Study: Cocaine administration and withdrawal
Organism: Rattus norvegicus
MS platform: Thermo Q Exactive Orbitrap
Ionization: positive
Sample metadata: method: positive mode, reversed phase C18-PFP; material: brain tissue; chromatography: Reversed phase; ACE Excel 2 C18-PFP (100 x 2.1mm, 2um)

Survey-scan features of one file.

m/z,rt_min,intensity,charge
482.6,2.44,4.4e4,1
643.5,2.44,3.4e4,1
161.1,2.44,3.2e4,-
670.4,2.44,3.1e4,-
177.0,2.44,3.0e4,-
545.5,2.45,8.8e4,-
426.9,2.45,6.1e4,-
436.6,2.45,5.3e4,-
489.2,2.45,3.5e4,-
642.7,2.45,3.2e4,-
420.4,2.45,2.9e4,-
354.1,2.46,5.4e4,1
494.8,2.46,4.5e4,1
495.4,2.46,3.1e4,-
201.0,2.46,3.0e4,-
426.0,2.47,5.8e4,-
659.5,2.47,3.6e4,1
228.2,2.47,6.7e4,-
457.4,2.47,6.5e4,-
649.6,2.47,5.5e4,-
218.1,2.47,3.6e4,-
698.6,2.47,3.2e4,-
653.9,2.47,2.7e4,-
435.9,2.49,9.4e4,-
458.2,2.49,4.5e4,-
488.5,2.49,3.5e4,-
366.7,2.49,3.2e4,-
480.8,2.49,4.8e4,-
199.0,2.50,6.8e4,-
487.1,2.50,3.9e4,-
746.6,2.50,3.7e4,-
173.0,2.50,3.4e4,-
348.2,2.50,3.4e4,-
402.5,2.51,1.0e5,-
206.1,2.51,6.2e4,-
305.2,2.51,5.6e4,-
316.2,2.51,5.0e4,-
179.1,2.51,4.5e4,-
598.5,2.51,4.0e4,-
486.2,2.51,3.8e4,-
